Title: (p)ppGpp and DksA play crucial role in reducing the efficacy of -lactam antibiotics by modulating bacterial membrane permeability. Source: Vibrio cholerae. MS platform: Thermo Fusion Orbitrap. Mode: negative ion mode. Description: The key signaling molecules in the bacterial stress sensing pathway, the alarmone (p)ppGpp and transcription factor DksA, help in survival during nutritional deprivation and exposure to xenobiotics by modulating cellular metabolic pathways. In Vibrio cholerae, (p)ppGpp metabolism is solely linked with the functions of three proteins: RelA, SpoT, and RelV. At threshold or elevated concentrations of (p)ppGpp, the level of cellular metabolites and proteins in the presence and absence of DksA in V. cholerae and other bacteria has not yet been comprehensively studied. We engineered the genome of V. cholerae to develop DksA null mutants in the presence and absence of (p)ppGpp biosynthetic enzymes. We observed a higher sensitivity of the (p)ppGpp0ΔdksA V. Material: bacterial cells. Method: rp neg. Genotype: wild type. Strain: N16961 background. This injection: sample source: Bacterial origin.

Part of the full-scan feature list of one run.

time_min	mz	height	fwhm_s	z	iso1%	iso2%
9.03	368.8898	1.9e4	110	-	-	-
9.06	272.9968	3.4e4	48	-	-	-
9.06	283.0014	3.2e4	53	-	-	-
9.06	289.0080	3.1e4	55	-	-	-
9.06	404.9805	2.5e4	43	-	-	-
9.06	403.0213	2.1e4	66	-	-	-
9.06	236.9793	1.5e4	46	-	-	-
9.06	334.9774	1.2e4	52	-	-	-
9.06	266.9863	1.1e4	16	-	-	-
9.06	409.0306	1.1e4	23	-	-	-
9.06	578.8692	1.1e4	57	-	-	-
9.09	362.9410	3.4e4	109	-	-	-
9.09	312.9898	2.9e4	12	-	-	-
9.09	315.0075	2.8e4	55	-	-	-
9.09	319.0186	2.6e4	34	-	-	-
9.09	391.8969	1.8e4	87	-	-	-
9.09	510.8815	1.7e4	87	-	-	-
9.09	360.9921	1.5e4	28	-	-	-
9.09	349.0292	1.4e4	50	-	-	-
9.09	383.0513	1.0e4	36	-	-	-
9.12	162.9823	3.5e4	11	-	-	-
9.12	294.9536	3.1e4	148	-	-	-
9.12	292.9827	2.2e4	25	-	-	-
9.12	214.9937	2.2e4	7	-	-	-
9.12	463.0214	1.9e4	91	-	-	-
9.12	347.0136	1.9e4	60	-	-	-
9.12	375.0258	1.9e4	25	-	-	-
9.12	299.0123	1.9e4	39	-	-	-
9.12	240.9288	1.8e4	105	-	-	-
9.12	293.0027	1.7e4	39	-	-	-
9.12	308.9164	1.7e4	92	-	-	-
9.12	379.0197	1.6e4	37	-	-	-
9.12	301.0076	1.2e4	39	-	-	-
9.12	430.9284	1.2e4	71	-	-	-
9.12	537.0003	1.1e4	20	-	-	-
9.15	374.9067	3.1e4	91	-	-	-
9.15	365.0041	3.0e4	55	-	-	-
9.15	313.0084	1.7e4	20	-	-	-
9.15	321.0142	1.3e4	34	-	-	-
9.15	415.0575	1.2e4	27	-	-	-
9.15	91.0145	1.1e4	12	-	-	-
9.18	366.9837	1.8e4	57	-	-	-
9.18	391.0202	1.6e4	23	-	-	-
9.18	92.9278	1.5e4	123	-	-	-
9.18	436.8772	1.3e4	71	-	-	-
9.18	243.9562	1.2e4	135	-	-	-
9.18	360.9743	1.0e4	14	-	-	-
9.20	465.0178	3.5e4	59	-	-	-
9.20	339.0049	2.7e4	34	-	-	-
9.20	463.0018	2.6e4	75	-	-	-
9.20	427.0211	1.6e4	50	-	-	-
9.20	435.0273	1.6e4	48	-	-	-
9.20	359.0129	1.6e4	37	-	-	-
9.20	411.0259	1.5e4	52	-	-	-
9.20	114.9897	1.0e4	78	-	-	-
9.23	436.9868	3.2e4	52	-	-	-
9.23	357.0153	2.8e4	32	-	-	-
9.23	296.9779	2.8e4	14	-	-	-
9.23	399.0260	2.4e4	52	-	-	-
9.23	445.0112	2.2e4	71	-	-	-
9.23	407.0144	2.1e4	53	-	-	-
9.23	345.0148	2.0e4	21	-	-	-
9.23	372.9742	1.7e4	27	-	-	-
9.23	339.0246	1.7e4	25	-	-	-
9.23	577.0311	1.6e4	71	-	-	-
9.23	170.9442	1.3e4	142	-	-	-
9.26	433.0480	2.0e4	39	-	-	-
9.26	330.9822	1.6e4	39	-	-	-
9.26	511.0398	1.6e4	32	-	-	-
9.26	178.9937	1.4e4	9	-	-	-
9.26	484.9883	1.3e4	36	-	-	-
9.26	483.0286	1.2e4	44	-	-	-
9.26	477.0380	1.2e4	44	-	-	-
9.29	406.9957	3.5e4	55	-	-	-
9.29	377.0038	2.5e4	50	-	-	-
9.29	398.9900	2.0e4	55	-	-	-
9.29	465.0542	1.6e4	27	-	-	-
9.29	116.9207	1.4e4	69	-	-	-
9.29	559.0408	1.1e4	27	-	-	-
9.32	317.0028	3.4e4	48	-	-	-
9.32	397.0103	3.1e4	46	-	-	-
9.32	393.0164	3.0e4	43	-	-	-
9.32	497.0241	2.8e4	57	-	-	-
9.32	481.0291	2.8e4	55	-	-	-
9.32	483.0448	2.7e4	46	-	-	-
9.32	363.0055	2.7e4	34	-	-	-
9.32	453.0175	2.7e4	55	-	-	-
9.32	431.0323	2.2e4	50	-	-	-
9.32	321.2107	2.0e4	20	-	-	-
9.32	595.0218	2.0e4	70	-	-	-
9.32	349.0088	2.0e4	34	-	-	-
9.32	312.9920	1.9e4	20	-	-	-
9.32	588.8980	1.8e4	78	-	-	-
9.32	479.0334	1.7e4	48	-	-	-
9.32	295.0017	1.7e4	39	-	-	-
9.32	385.0309	1.5e4	48	-	-	-
9.32	460.9870	1.3e4	12	-	-	-
9.35	547.0208	3.4e4	55	-	-	-
9.35	443.0132	3.3e4	43	-	-	-
9.35	400.9855	3.1e4	48	-	-	-
9.35	290.9874	3.0e4	52	-	-	-
9.35	366.9995	2.8e4	41	-	-	-
9.35	421.0112	2.7e4	66	-	-	-
9.35	429.0165	2.5e4	52	-	-	-
9.35	409.0104	2.5e4	41	-	-	-
9.35	486.9837	2.2e4	54	-	-	-
9.35	381.0151	2.2e4	36	-	-	-
9.35	310.9932	2.2e4	29	-	-	-
9.35	480.9924	2.2e4	66	-	-	-
9.35	448.9863	2.1e4	75	-	-	-
9.35	457.0287	2.1e4	34	-	-	-
9.35	515.0510	2.0e4	41	-	-	-
9.35	481.2573	1.7e4	30	-	-	-
9.35	308.9780	1.4e4	11	-	-	-
9.35	413.0417	1.2e4	39	-	-	-
9.38	356.9957	2.9e4	36	-	-	-
9.38	392.9805	2.9e4	29	-	-	-
9.38	529.0301	2.7e4	53	-	-	-
9.38	424.9861	2.3e4	57	-	-	-
9.38	369.0152	1.9e4	29	-	-	-
9.38	416.9809	1.5e4	37	-	-	-
9.38	454.9777	1.4e4	18	-	-	-
9.41	362.9877	2.4e4	41	-	-	-
9.41	336.9731	1.6e4	23	-	-	-
9.41	286.9763	1.5e4	9	-	-	-
9.47	364.9849	3.0e4	23	-	-	-
9.50	330.9994	2.4e4	21	-	-	-
9.50	441.0165	1.9e4	30	-	-	-
9.50	389.0218	1.6e4	18	-	-	-
9.53	380.9963	3.4e4	21	-	-	-
9.53	533.0416	3.4e4	43	-	-	-
9.53	387.0059	2.9e4	34	-	-	-
9.53	394.9945	2.7e4	50	-	-	-
9.56	399.0058	3.5e4	36	-	-	-
9.56	488.9984	3.2e4	52	-	-	-
9.56	439.0011	3.1e4	62	-	-	-
9.56	503.0144	3.0e4	46	-	-	-
9.56	475.0195	2.9e4	37	-	-	-
9.56	431.0123	2.7e4	39	-	-	-
9.56	401.0215	2.6e4	34	-	-	-
9.56	513.0353	2.5e4	45	-	-	-
9.56	679.0209	2.4e4	36	-	-	-
9.56	547.0572	2.3e4	46	-	-	-
9.56	491.0134	2.3e4	41	-	-	-
9.56	485.0240	2.3e4	61	-	-	-
9.56	467.0333	2.1e4	36	-	-	-
9.56	627.0278	1.8e4	62	-	-	-
9.56	543.0458	1.7e4	30	-	-	-
9.56	463.0386	1.6e4	43	-	-	-
9.56	549.0359	1.6e4	18	-	-	-
9.56	421.0280	1.5e4	20	-	-	-
9.56	527.0512	1.4e4	18	-	-	-
9.56	499.0396	1.4e4	9	-	-	-
9.56	677.0251	1.4e4	37	-	-	-
9.59	428.9973	3.5e4	46	-	-	-
9.59	493.0102	3.4e4	48	-	-	-
9.59	579.0270	3.4e4	50	-	-	-
9.59	479.0135	3.2e4	48	-	-	-
9.59	647.0147	3.2e4	45	-	-	-
9.59	518.9897	3.2e4	54	-	-	-
9.59	521.0049	3.1e4	55	-	-	-
9.59	450.9825	3.0e4	43	-	-	-
9.59	451.0185	3.0e4	32	-	-	-
9.59	471.0080	2.9e4	54	-	-	-
9.59	512.9980	2.9e4	41	-	-	-
9.59	661.0304	2.8e4	30	-	-	-
9.59	478.9943	2.5e4	41	-	-	-
9.59	559.0206	2.5e4	50	-	-	-
9.59	438.9826	2.5e4	45	-	-	-
9.59	442.9953	2.5e4	52	-	-	-
9.59	425.0045	2.5e4	54	-	-	-
9.59	517.0298	2.3e4	43	-	-	-
9.59	395.0123	2.2e4	39	-	-	-
9.59	509.0234	2.2e4	64	-	-	-
9.59	561.0362	2.1e4	54	-	-	-
9.59	459.0073	2.1e4	57	-	-	-
9.59	693.0366	2.1e4	36	-	-	-
9.59	433.0280	2.0e4	18	-	-	-
9.59	477.0168	2.0e4	66	-	-	-
9.59	461.0229	2.0e4	45	-	-	-
9.59	493.0292	1.8e4	50	-	-	-
9.59	425.0228	1.8e4	36	-	-	-
9.59	579.0636	1.7e4	23	-	-	-
9.59	413.0215	1.7e4	18	-	-	-
9.59	459.0268	1.6e4	52	-	-	-
9.59	521.0415	1.5e4	18	-	-	-
9.62	461.0039	3.5e4	46	-	-	-
9.62	595.0386	3.2e4	37	-	-	-
9.62	404.9970	3.2e4	43	-	-	-
9.62	600.9927	3.2e4	39	-	-	-
9.62	647.0508	3.1e4	29	-	-	-
9.62	545.0048	3.0e4	57	-	-	-
9.62	368.9792	3.0e4	39	-	-	-
9.62	511.0199	3.0e4	46	-	-	-
9.62	413.0042	2.9e4	70	-	-	-
9.62	439.0186	2.7e4	23	-	-	-
9.62	609.0175	2.6e4	48	-	-	-
9.62	481.0099	2.6e4	36	-	-	-
9.62	597.0542	2.6e4	34	-	-	-
9.62	527.0140	2.5e4	59	-	-	-
